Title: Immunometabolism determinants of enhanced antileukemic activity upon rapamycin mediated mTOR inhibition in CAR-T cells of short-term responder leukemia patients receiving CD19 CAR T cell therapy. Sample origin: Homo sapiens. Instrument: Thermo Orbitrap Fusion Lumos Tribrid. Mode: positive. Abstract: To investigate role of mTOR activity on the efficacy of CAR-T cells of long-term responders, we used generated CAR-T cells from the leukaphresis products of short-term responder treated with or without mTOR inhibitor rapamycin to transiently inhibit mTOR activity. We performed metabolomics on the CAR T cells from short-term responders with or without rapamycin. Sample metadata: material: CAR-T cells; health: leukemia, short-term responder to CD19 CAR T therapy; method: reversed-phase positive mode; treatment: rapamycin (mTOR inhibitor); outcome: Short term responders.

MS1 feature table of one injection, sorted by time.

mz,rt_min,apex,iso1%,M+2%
386.2538,15.82,8.4e5,-,-
257.1384,15.82,8.0e5,-,-
405.2675,15.82,6.5e5,-,-
149.1325,15.82,6.4e5,-,-
179.1431,15.82,5.7e5,-,-
123.1023,15.82,5.2e5,-,-
330.2641,15.82,5.0e5,-,-
387.2374,15.82,4.6e5,-,-
445.2413,15.82,4.6e5,-,-
165.1273,15.82,4.5e5,-,-
726.4858,15.83,6.9e5,-,-
209.1536,15.83,6.5e5,-,-
200.2373,15.83,4.6e5,-,-
393.3729,15.84,1.3e6,-,-
462.2700,15.84,1.2e6,-,-
460.2907,15.84,1.1e6,-,-
506.2960,15.84,9.2e5,-,-
552.3378,15.84,6.1e5,-,-
300.2536,15.84,4.9e5,-,-
515.2465,15.84,4.9e5,-,-
165.1135,15.86,1.4e6,-,-
105.9536,15.86,1.1e6,-,-
203.2199,15.86,6.2e5,-,-
460.2545,15.86,5.8e5,-,-
451.2700,15.86,5.5e5,-,-
203.1431,15.86,5.1e5,-,-
528.4621,15.86,4.9e5,-,-
121.0886,15.87,1.8e6,-,-
133.1011,15.87,1.0e6,-,-
194.1540,15.87,7.2e5,-,-
250.1437,15.87,5.3e5,-,-
539.2827,15.87,5.0e5,-,-
170.1176,15.87,5.0e5,-,-
304.2121,15.88,1.1e6,-,-
458.2749,15.88,5.2e5,-,-
406.2438,15.89,1.6e6,-,-
444.4050,15.89,1.0e6,-,-
520.3118,15.89,7.3e5,-,-
225.1487,15.89,6.5e5,-,-
439.2710,15.89,6.1e5,-,-
354.2848,15.89,5.0e5,-,-
237.1487,15.90,1.7e6,-,-
330.2276,15.90,1.5e6,-,-
316.2120,15.90,1.2e6,-,-
445.1201,15.90,8.9e5,-,-
554.4780,15.90,7.6e5,-,-
311.2219,15.90,7.2e5,-,-
124.1030,15.90,7.0e5,-,-
340.3574,15.90,6.8e5,-,-
158.1539,15.90,6.7e5,-,-
383.2432,15.90,6.3e5,-,-
279.2319,15.90,6.2e5,-,-
488.3217,15.90,6.2e5,-,-
219.1381,15.91,7.5e5,-,-
454.4256,15.91,7.5e5,-,-
490.3375,15.91,5.7e5,-,-
538.3221,15.91,5.4e5,-,-
449.3611,15.91,5.3e5,-,-
456.2803,15.91,5.2e5,-,-
278.1598,15.92,1.1e6,-,-
391.3572,15.92,1.1e6,-,-
269.2483,15.92,1.0e6,-,-
409.2592,15.92,8.8e5,-,-
315.1802,15.92,8.2e5,-,-
372.2743,15.92,6.0e5,-,-
504.2809,15.92,5.8e5,-,-
363.3257,15.92,5.6e5,-,-
463.4152,15.92,5.5e5,-,-
226.1803,15.92,5.3e5,-,-
629.1950,15.92,4.8e5,-,-
498.4519,15.94,8.4e5,-,-
427.3972,15.94,6.7e5,-,-
279.1954,15.94,5.9e5,-,-
452.2857,15.94,4.5e5,-,-
431.3499,15.94,4.4e5,-,-
377.2353,15.94,4.2e5,-,-
462.3064,15.95,1.3e6,-,-
453.3945,15.95,1.1e6,-,-
504.3193,15.95,1.0e6,-,-
477.4666,15.95,6.5e5,-,-
423.2763,15.95,6.3e5,-,-
299.0619,15.95,5.4e5,-,-
360.2018,15.96,1.5e6,-,-
448.2907,15.96,1.4e6,-,-
508.3117,15.96,8.2e5,-,-
376.1966,15.96,8.1e5,-,-
435.3835,15.96,7.3e5,-,-
347.2256,15.96,7.1e5,-,-
191.1067,15.96,6.0e5,-,-
732.2237,15.96,5.9e5,-,-
368.2280,15.96,5.1e5,-,-
475.3763,15.97,7.4e5,-,-
492.3167,15.97,7.0e5,-,-
151.0754,15.97,7.0e5,-,-
270.2792,15.97,5.9e5,-,-
429.2096,15.97,5.8e5,-,-
552.3384,15.97,5.4e5,-,-
321.1680,15.98,8.1e5,-,-
458.3846,15.98,6.5e5,-,-
313.2012,15.98,5.9e5,-,-
335.2225,15.98,5.4e5,-,-
434.2750,15.99,1.6e6,-,-
300.1808,15.99,1.3e6,-,-
407.2046,15.99,9.2e5,-,-
131.0702,15.99,9.0e5,-,-
430.2800,15.99,8.4e5,-,-
444.2957,15.99,7.9e5,-,-
512.3065,15.99,7.2e5,-,-
525.2681,15.99,6.3e5,-,-
777.2328,15.99,6.1e5,-,-
467.2254,15.99,5.6e5,-,-
458.2752,15.99,5.6e5,-,-
359.2063,15.99,5.5e5,-,-
348.2381,16.00,1.8e6,-,-
122.1021,16.00,1.2e6,-,-
352.1966,16.00,1.1e6,-,-
482.2960,16.00,1.0e6,-,-
954.2995,16.00,8.2e5,-,-
427.2696,16.00,6.8e5,-,-
808.5833,16.00,6.8e5,-,-
444.2280,16.00,6.8e5,-,-
464.2491,16.00,5.6e5,-,-
426.2701,16.01,1.2e6,-,-
929.2664,16.01,1.1e6,-,-
406.2802,16.01,1.1e6,-,-
422.2387,16.01,9.9e5,-,-
465.2467,16.01,7.8e5,-,-
395.1676,16.01,7.5e5,-,-
467.3020,16.01,6.7e5,-,-
393.1893,16.01,6.4e5,-,-
449.3990,16.01,6.3e5,-,-
330.2640,16.01,5.7e5,-,-
145.1011,16.01,5.5e5,-,-
495.2573,16.01,5.4e5,-,-
151.1481,16.01,5.2e5,-,-
272.1494,16.02,1.6e6,-,-
322.1862,16.02,1.5e6,-,-
260.1493,16.02,1.3e6,-,-
416.2645,16.02,1.1e6,-,-
346.1859,16.02,1.1e6,-,-
432.2957,16.02,1.0e6,-,-
424.2545,16.02,9.6e5,-,-
420.2232,16.02,6.9e5,-,-
276.1806,16.02,6.7e5,-,-
480.3168,16.02,6.5e5,-,-
235.1694,16.02,6.3e5,-,-
483.2951,16.02,6.2e5,-,-
524.3066,16.02,6.0e5,-,-
573.2882,16.02,5.9e5,-,-
477.3939,16.02,5.3e5,-,-
488.3220,16.02,5.0e5,-,-
1075.3036,16.02,4.0e5,-,-
330.1912,16.02,1.1e6,-,-
336.2382,16.02,1.1e6,-,-
217.1047,16.02,1.1e6,-,-
952.3004,16.02,1.0e6,-,-
175.1118,16.02,9.2e5,-,-
534.3274,16.02,8.9e5,-,-
445.2412,16.02,7.7e5,-,-
465.2857,16.02,7.7e5,-,-
383.2433,16.02,7.2e5,-,-
384.3474,16.02,7.1e5,-,-
703.2145,16.02,6.6e5,-,-
366.2122,16.02,6.2e5,-,-
400.2694,16.02,6.1e5,-,-
248.1701,16.02,6.0e5,-,-
262.1801,16.02,5.8e5,-,-
503.4080,16.02,5.8e5,-,-
780.5542,16.02,5.1e5,-,-
388.2330,16.03,1.4e6,-,-
181.1224,16.03,1.4e6,-,-
378.2487,16.03,1.4e6,-,-
358.2225,16.03,1.2e6,-,-
207.1379,16.03,9.0e5,-,-
358.2588,16.03,8.6e5,-,-
328.2119,16.03,7.9e5,-,-
488.2859,16.03,7.7e5,-,-
515.2830,16.03,7.1e5,-,-
179.1431,16.03,6.9e5,-,-
169.1222,16.03,6.2e5,-,-
359.1680,16.03,6.1e5,-,-
284.1858,16.03,6.0e5,-,-
379.2120,16.03,5.9e5,-,-
316.2485,16.03,5.8e5,-,-
185.1172,16.03,5.6e5,-,-
403.2320,16.03,5.1e5,-,-
304.1757,16.04,1.7e6,-,-
209.1172,16.04,1.3e6,-,-
318.2277,16.04,1.0e6,-,-
244.1545,16.04,8.6e5,-,-
123.0934,16.04,7.8e5,-,-
338.3419,16.04,7.5e5,-,-
455.3346,16.05,1.7e6,-,-
415.3421,16.05,1.2e6,-,-
338.2175,16.05,8.9e5,-,-
341.3049,16.05,5.9e5,-,-
288.2172,16.05,5.3e5,-,-
193.1223,16.06,1.6e6,-,-
135.1168,16.06,1.2e6,-,-
151.1481,16.06,6.7e5,-,-
